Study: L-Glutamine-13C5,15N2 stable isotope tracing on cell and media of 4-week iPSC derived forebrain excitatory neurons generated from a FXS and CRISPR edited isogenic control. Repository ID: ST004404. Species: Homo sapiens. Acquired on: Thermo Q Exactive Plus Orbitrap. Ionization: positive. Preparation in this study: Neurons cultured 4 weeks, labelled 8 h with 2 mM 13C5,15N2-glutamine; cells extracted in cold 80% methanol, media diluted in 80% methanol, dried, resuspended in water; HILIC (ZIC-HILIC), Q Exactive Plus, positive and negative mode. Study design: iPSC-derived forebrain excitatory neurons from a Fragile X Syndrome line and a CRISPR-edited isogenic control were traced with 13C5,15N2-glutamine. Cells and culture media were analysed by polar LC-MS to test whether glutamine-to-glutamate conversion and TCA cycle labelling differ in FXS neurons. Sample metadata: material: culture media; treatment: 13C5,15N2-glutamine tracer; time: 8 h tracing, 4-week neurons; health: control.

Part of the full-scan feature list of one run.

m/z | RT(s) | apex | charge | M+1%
88.076 | 678 | 6.3e6 | - | -
74.097 | 681 | 1.0e7 | - | -
111.092 | 681 | 2.7e6 | - | -
130.159 | 681 | 1.9e6 | - | -
115.123 | 681 | 1.8e6 | - | -
123.056 | 683 | 2.6e6 | - | -
87.092 | 683 | 1.2e6 | - | -
276.196 | 683 | 1.2e6 | - | -
116.071 | 686 | 4.3e6 | - | -
87.092 | 687 | 1.1e6 | - | -
104.107 | 688 | 1.4e6 | - | -
88.076 | 702 | 6.4e6 | - | -
100.113 | 702 | 1.1e6 | - | -
74.097 | 707 | 9.3e6 | - | -
116.071 | 707 | 3.7e6 | - | -
88.076 | 709 | 6.3e6 | - | -
87.092 | 712 | 1.2e6 | - | -
104.107 | 712 | 1.1e6 | - | -
100.113 | 712 | 1.1e6 | - | -
116.071 | 717 | 3.8e6 | - | -
72.081 | 717 | 2.7e6 | - | -
87.092 | 717 | 1.1e6 | - | -
138.068 | 719 | 1.4e6 | - | -
114.092 | 720 | 1.3e6 | - | -
72.081 | 722 | 2.9e6 | - | -
123.056 | 722 | 2.5e6 | - | -
137.065 | 723 | 1.7e6 | - | -
100.113 | 725 | 1.2e6 | - | -
137.077 | 726 | 1.7e6 | - | -
137.071 | 729 | 2.9e8 | 1 | 0
138.074 | 729 | 2.2e7 | 1 | 4
74.097 | 730 | 1.1e7 | - | -
130.159 | 730 | 1.9e6 | - | -
114.092 | 730 | 1.3e6 | - | -
87.092 | 730 | 1.3e6 | - | -
90.092 | 730 | 1.2e6 | - | -
94.066 | 732 | 1.1e6 | - | -
123.056 | 733 | 2.8e6 | - | -
88.076 | 736 | 7.0e6 | - | -
251.160 | 736 | 6.9e6 | 1 | 11
171.149 | 736 | 4.2e6 | - | -
87.092 | 736 | 1.4e6 | - | -
96.081 | 736 | 9.1e5 | - | -
90.092 | 738 | 1.2e6 | - | -
100.113 | 738 | 1.2e6 | - | -
104.107 | 739 | 1.0e6 | - | -
113.108 | 741 | 5.4e6 | - | -
74.097 | 742 | 1.3e7 | - | -
171.149 | 742 | 4.0e6 | - | -
116.071 | 742 | 3.6e6 | - | -
111.092 | 742 | 2.7e6 | - | -
90.092 | 742 | 1.3e6 | - | -
246.181 | 743 | 8.6e6 | 1 | 12
88.076 | 746 | 6.2e6 | - | -
116.071 | 746 | 3.8e6 | - | -
367.135 | 746 | 3.4e6 | 1 | 14
322.077 | 748 | 1.2e7 | 1 | 13
74.097 | 748 | 9.3e6 | - | -
344.059 | 748 | 5.7e6 | 1 | 12
304.066 | 748 | 1.3e6 | 1 | 14
360.033 | 748 | 9.4e5 | 1 | 13
153.133 | 749 | 9.4e5 | - | -
147.113 | 751 | 1.9e7 | 1 | 7
130.086 | 751 | 1.2e7 | 1 | 7
84.081 | 751 | 5.3e6 | 1 | 6
74.097 | 754 | 9.2e6 | - | -
146.165 | 755 | 1.0e6 | - | -
100.113 | 756 | 1.1e6 | - | -
88.076 | 758 | 6.2e6 | - | -
87.092 | 758 | 1.3e6 | - | -
111.092 | 765 | 2.3e6 | - | -
87.092 | 767 | 1.2e6 | - | -
100.113 | 767 | 1.1e6 | - | -
111.092 | 771 | 2.5e6 | - | -
116.071 | 774 | 3.9e6 | - | -
146.165 | 777 | 1.1e6 | - | -
100.113 | 777 | 1.0e6 | - | -
197.101 | 780 | 1.1e6 | - | -
175.119 | 783 | 6.3e7 | 1 | 6
181.139 | 783 | 5.7e6 | - | -
111.092 | 783 | 2.4e6 | - | -
130.159 | 783 | 1.7e6 | - | -
87.092 | 783 | 1.2e6 | - | -
176.116 | 783 | 9.6e5 | 1 | 7
90.092 | 784 | 1.0e6 | - | -
74.097 | 785 | 9.8e6 | - | -
88.076 | 787 | 6.3e6 | - | -
111.092 | 787 | 2.4e6 | - | -
74.097 | 791 | 9.9e6 | - | -
87.092 | 791 | 1.2e6 | - | -
146.165 | 791 | 1.1e6 | - | -
116.071 | 793 | 3.5e6 | - | -
111.092 | 803 | 1.8e6 | - | -
87.092 | 806 | 1.1e6 | - | -
171.149 | 813 | 3.8e6 | - | -
74.097 | 814 | 8.0e6 | - | -
111.092 | 816 | 1.8e6 | - | -
74.097 | 817 | 7.3e6 | - | -
123.041 | 820 | 1.6e6 | - | -
74.097 | 830 | 7.9e6 | - | -
